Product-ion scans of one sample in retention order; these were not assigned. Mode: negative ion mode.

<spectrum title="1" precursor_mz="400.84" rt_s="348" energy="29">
<m_z>150.86 241.21 255.16 269.04 283.29 311.57 337.56 351.16 356.62 357.26 367.59 369.27 370.96 381.35 382.57 383.60 385.15 400.59</m_z>
<int>284 245 255 242 951 986 305 293 466 439 264 999 274 263 403 398 455 629</int>
</spectrum>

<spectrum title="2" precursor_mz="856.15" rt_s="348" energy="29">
<m_z>574.31 576.26 577.27 694.57 695.59 721.55 722.58 725.22 765.82 779.90 780.66 792.47 793.48 794.43 795.47</m_z>
<int>34 72 45 45 235 330 90 32 71 231 999 80 38 240 64</int>
</spectrum>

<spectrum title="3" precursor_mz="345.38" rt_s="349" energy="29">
<m_z>313.32 314.22 331.31 332.35</m_z>
<int>999 245 290 78</int>
</spectrum>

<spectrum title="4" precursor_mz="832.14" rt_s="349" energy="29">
<m_z>699.67 700.68 741.77 742.80</m_z>
<int>999 470 770 413</int>
</spectrum>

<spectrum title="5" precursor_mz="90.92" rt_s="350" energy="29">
<m_z>58.95 70.94 88.90 90.87</m_z>
<int>14 18 22 999</int>
</spectrum>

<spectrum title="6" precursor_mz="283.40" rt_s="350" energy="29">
<m_z>265.28 266.48 283.09</m_z>
<int>746 195 999</int>
</spectrum>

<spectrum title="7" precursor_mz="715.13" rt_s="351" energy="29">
<m_z>248.94 253.20 279.27 280.20 281.36 283.13 356.67 433.36 461.32 625.73 641.05 683.69 684.67 696.56 697.76 714.98</m_z>
<int>31 37 102 61 64 999 33 41 41 85 37 215 96 30 40 49</int>
</spectrum>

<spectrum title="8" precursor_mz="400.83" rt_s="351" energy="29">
<m_z>172.90 179.09 205.26 280.15 283.51 285.24 312.31 329.95 359.62 367.59 369.55 370.45 373.12 374.04 382.18 383.14 385.09 397.21</m_z>
<int>343 222 248 420 172 225 232 331 186 194 211 532 210 191 321 999 394 208</int>
</spectrum>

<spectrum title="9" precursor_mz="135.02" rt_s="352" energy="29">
<m_z>90.76 134.80</m_z>
<int>999 60</int>
</spectrum>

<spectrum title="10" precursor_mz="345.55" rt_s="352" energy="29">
<m_z>313.38 314.34 331.26 332.32</m_z>
<int>999 185 283 75</int>
</spectrum>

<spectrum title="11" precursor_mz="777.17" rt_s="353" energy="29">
<m_z>281.17 283.25 303.24 419.28 464.42 492.34 521.27 616.62 642.68 643.64 644.67 701.74 743.57 759.62 760.72 761.67</m_z>
<int>66 69 94 43 38 42 46 999 221 240 57 40 32 55 53 38</int>
</spectrum>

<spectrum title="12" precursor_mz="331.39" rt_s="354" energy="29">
<m_z>313.22 314.23 331.30</m_z>
<int>999 254 257</int>
</spectrum>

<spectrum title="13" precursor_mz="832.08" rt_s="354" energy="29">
<m_z>699.79 700.78 741.65 742.72</m_z>
<int>999 443 874 480</int>
</spectrum>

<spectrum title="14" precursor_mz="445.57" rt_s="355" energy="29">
<m_z>190.97 295.31 313.38 314.37 331.30 332.30 415.33 416.40 427.40 428.43</m_z>
<int>123 47 999 177 188 45 377 125 147 45</int>
</spectrum>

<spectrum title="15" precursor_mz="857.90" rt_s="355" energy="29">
<m_z>695.36 696.46 721.55 722.52 735.53 780.00 780.62 781.64 794.40 795.60 835.41</m_z>
<int>215 44 316 62 36 267 999 125 113 54 34</int>
</spectrum>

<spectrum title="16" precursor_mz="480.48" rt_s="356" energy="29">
<m_z>408.48 409.33 410.40 424.30 425.36 437.37</m_z>
<int>111 999 190 745 192 40</int>
</spectrum>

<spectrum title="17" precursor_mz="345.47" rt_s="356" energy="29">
<m_z>313.23 314.24 331.38 332.34</m_z>
<int>999 251 302 72</int>
</spectrum>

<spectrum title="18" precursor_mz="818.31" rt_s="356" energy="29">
<m_z>283.25 303.23 327.29 328.40 488.38 506.37 507.55 671.43 681.53 682.61 697.48 698.56 727.69 740.56 741.45 742.51 756.47 768.44</m_z>
<int>516 227 837 162 165 709 285 398 367 334 999 238 137 500 454 188 993 196</int>
</spectrum>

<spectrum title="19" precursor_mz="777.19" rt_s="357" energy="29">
<m_z>281.24 283.10 303.34 328.79 465.44 492.52 616.49 641.72 642.68 643.75 644.71 701.78 743.67 759.68 760.80 761.64</m_z>
<int>42 66 119 31 35 51 999 67 214 242 47 37 32 57 65 44</int>
</spectrum>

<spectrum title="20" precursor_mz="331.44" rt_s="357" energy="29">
<m_z>313.32 314.25 331.25</m_z>
<int>999 227 268</int>
</spectrum>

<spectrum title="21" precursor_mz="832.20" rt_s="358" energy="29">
<m_z>697.49 699.71 700.74 741.75 742.70 756.59</m_z>
<int>52 999 481 871 454 48</int>
</spectrum>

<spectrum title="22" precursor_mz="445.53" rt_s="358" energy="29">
<m_z>190.92 295.25 313.31 314.38 331.26 332.35 415.45 416.44 427.43 428.44</m_z>
<int>118 57 999 224 196 41 400 132 143 50</int>
</spectrum>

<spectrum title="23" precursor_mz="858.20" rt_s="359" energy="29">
<m_z>695.56 697.47 721.52 722.62 723.50 724.44 735.62 767.57 780.44 781.35 782.50 794.46 795.58</m_z>
<int>105 323 190 148 681 98 32 97 830 311 999 94 54</int>
</spectrum>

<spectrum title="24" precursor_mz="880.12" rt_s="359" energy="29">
<m_z>719.43 745.53 746.74 789.53 802.29 804.43 816.43 818.56 831.72 832.63 833.63</m_z>
<int>67 190 48 31 39 999 55 44 42 94 39</int>
</spectrum>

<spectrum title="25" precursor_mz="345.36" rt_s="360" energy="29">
<m_z>313.33 314.32 331.32 332.29</m_z>
<int>999 234 285 74</int>
</spectrum>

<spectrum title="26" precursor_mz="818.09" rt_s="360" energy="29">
<m_z>283.21 303.21 327.20 329.23 488.53 506.35 655.50 671.63 681.46 682.59 697.57 727.61 740.54 741.58 742.56 743.65 756.66 784.42</m_z>
<int>200 117 418 80 102 227 175 197 909 286 478 129 999 294 389 159 440 100</int>
</spectrum>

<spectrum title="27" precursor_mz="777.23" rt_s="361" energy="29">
<m_z>281.18 284.33 303.18 327.22 328.28 329.37 464.38 465.48 492.46 616.62 641.82 642.88 643.75 644.63 719.87 742.63 759.65 760.67</m_z>
<int>119 95 322 115 144 172 122 121 190 999 198 392 573 188 118 153 198 121</int>
</spectrum>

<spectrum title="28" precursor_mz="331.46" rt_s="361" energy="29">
<m_z>313.19 314.20 331.36</m_z>
<int>999 232 273</int>
</spectrum>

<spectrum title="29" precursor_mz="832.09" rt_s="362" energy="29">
<m_z>671.45 697.66 699.74 700.70 741.75 742.78 756.71</m_z>
<int>34 64 999 606 938 605 66</int>
</spectrum>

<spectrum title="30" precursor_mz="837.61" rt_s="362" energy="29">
<m_z>559.37 560.39</m_z>
<int>999 204</int>
</spectrum>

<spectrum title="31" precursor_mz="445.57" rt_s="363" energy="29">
<m_z>190.99 295.20 313.35 314.34 331.28 332.39 415.48 416.43 427.48 428.45</m_z>
<int>114 44 999 167 193 45 386 122 148 52</int>
</spectrum>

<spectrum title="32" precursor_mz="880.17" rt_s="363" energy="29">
<m_z>719.34 744.87 745.62 746.70 789.57 804.60 831.72 832.63 833.64</m_z>
<int>83 51 136 69 49 999 37 52 34</int>
</spectrum>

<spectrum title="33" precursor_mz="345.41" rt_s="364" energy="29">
<m_z>313.27 314.28 331.29 332.30</m_z>
<int>999 218 282 84</int>
</spectrum>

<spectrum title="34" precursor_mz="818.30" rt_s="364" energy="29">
<m_z>327.23 329.27 506.55 539.39 655.63 671.44 681.50 682.54 687.65 697.57 698.52 727.72 740.49 741.53 742.57 743.55 756.56</m_z>
<int>33 30 35 72 65 370 99 47 39 882 170 61 164 195 234 85 999</int>
</spectrum>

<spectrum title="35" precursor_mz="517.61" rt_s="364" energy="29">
<m_z>341.29 385.39 386.48 427.44 428.48 487.42 517.44</m_z>
<int>34 719 179 999 344 54 55</int>
</spectrum>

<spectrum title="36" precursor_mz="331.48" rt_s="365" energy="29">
<m_z>313.33 314.29 331.19</m_z>
<int>999 231 258</int>
</spectrum>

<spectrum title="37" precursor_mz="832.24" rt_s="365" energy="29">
<m_z>671.51 697.51 698.44 699.71 700.77 741.75 742.71 756.58</m_z>
<int>260 729 73 995 537 999 492 910</int>
</spectrum>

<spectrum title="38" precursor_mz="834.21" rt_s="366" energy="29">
<m_z>671.52 672.67 697.63 698.57 699.87 700.76 701.73 741.65 742.77 743.85 756.51 757.66</m_z>
<int>296 58 719 183 61 124 73 102 179 77 999 157</int>
</spectrum>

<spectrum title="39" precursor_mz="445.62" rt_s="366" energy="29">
<m_z>190.94 295.25 313.35 314.32 331.28 332.29 415.46 416.42 427.48 428.46</m_z>
<int>131 59 999 210 198 44 416 124 146 54</int>
</spectrum>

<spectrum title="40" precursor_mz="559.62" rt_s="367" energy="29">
<m_z>427.41 428.40</m_z>
<int>999 300</int>
</spectrum>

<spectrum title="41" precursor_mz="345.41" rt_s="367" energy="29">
<m_z>313.18 314.22 331.31 332.30</m_z>
<int>999 224 275 73</int>
</spectrum>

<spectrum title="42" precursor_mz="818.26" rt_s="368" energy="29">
<m_z>329.38 506.34 539.54 656.60 671.62 681.57 682.58 697.60 698.61 727.66 728.69 740.64 741.58 742.60 743.71 756.55</m_z>
<int>177 78 46 43 317 67 76 850 161 75 38 116 196 258 97 999</int>
</spectrum>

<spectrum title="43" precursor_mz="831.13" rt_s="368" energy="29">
<m_z>537.44 575.35 699.66 741.78</m_z>
<int>45 61 999 883</int>
</spectrum>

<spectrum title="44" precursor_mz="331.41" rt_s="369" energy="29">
<m_z>313.27 314.21 331.34</m_z>
<int>999 235 263</int>
</spectrum>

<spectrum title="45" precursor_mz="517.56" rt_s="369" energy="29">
<m_z>341.40 385.26 386.42 427.48 428.53 487.37 517.45</m_z>
<int>37 667 186 999 272 52 104</int>
</spectrum>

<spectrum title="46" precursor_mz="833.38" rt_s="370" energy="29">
<m_z>671.52 697.55 698.51 699.73 700.76 701.86 741.70 742.74 743.78 756.47</m_z>
<int>279 781 89 167 88 46 239 92 48 999</int>
</spectrum>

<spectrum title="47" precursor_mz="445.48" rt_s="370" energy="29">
<m_z>191.07 295.35 313.34 314.33 331.24 332.39 415.38 416.36 427.44 428.50</m_z>
<int>119 59 999 233 200 43 386 137 133 48</int>
</spectrum>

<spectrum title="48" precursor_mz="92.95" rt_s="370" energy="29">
<m_z>73.88 90.07 92.76</m_z>
<int>2 1 999</int>
</spectrum>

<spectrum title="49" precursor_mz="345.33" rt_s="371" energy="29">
<m_z>313.23 314.25 331.28 332.31</m_z>
<int>999 240 297 75</int>
</spectrum>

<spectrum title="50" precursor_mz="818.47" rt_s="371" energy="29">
<m_z>671.56 697.49 698.42 741.44 742.53 756.56</m_z>
<int>371 913 218 144 79 999</int>
</spectrum>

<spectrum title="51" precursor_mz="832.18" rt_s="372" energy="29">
<m_z>671.47 697.56 699.72 700.81 741.71 742.75 756.58</m_z>
<int>65 144 999 538 916 500 193</int>
</spectrum>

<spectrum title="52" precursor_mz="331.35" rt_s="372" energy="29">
<m_z>313.32 314.31 331.23</m_z>
<int>999 232 263</int>
</spectrum>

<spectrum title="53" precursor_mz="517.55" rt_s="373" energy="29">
<m_z>341.37 385.32 386.31 427.47 428.48 487.47 517.64</m_z>
<int>30 683 166 999 320 61 85</int>
</spectrum>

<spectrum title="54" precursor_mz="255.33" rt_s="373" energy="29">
<m_z>211.18 236.33 237.15 238.15 255.22</m_z>
<int>12 11 97 9 999</int>
</spectrum>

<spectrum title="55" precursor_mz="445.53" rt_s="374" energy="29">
<m_z>190.96 295.26 313.33 314.38 331.21 332.37 415.37 416.41 427.47 428.42</m_z>
<int>123 53 999 210 202 53 389 137 156 55</int>
</spectrum>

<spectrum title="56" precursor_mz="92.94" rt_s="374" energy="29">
<m_z>59.94 61.89 72.05 72.99 73.89 90.09 92.75</m_z>
<int>1 1 1 2 2 1 999</int>
</spectrum>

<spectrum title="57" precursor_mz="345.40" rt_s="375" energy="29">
<m_z>313.40 314.33 331.24 332.29</m_z>
<int>999 196 281 84</int>
</spectrum>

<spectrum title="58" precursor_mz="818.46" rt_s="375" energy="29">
<m_z>671.49 697.51 698.45 741.51 756.53</m_z>
<int>363 953 184 113 999</int>
</spectrum>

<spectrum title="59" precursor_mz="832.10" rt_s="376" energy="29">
<m_z>697.56 699.66 700.67 711.44 741.83 742.81 756.55</m_z>
<int>97 999 469 39 869 419 117</int>
</spectrum>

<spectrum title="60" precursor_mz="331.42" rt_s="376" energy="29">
<m_z>313.32 314.30 331.24</m_z>
<int>999 248 262</int>
</spectrum>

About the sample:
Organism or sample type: Nicotiana tabacum
Material: leaf
Strain: White Burley
Method: LC-MS negative ion mode, Thermo LTQ
Study: M-CMV infected Nicotiana tabacum
Accession: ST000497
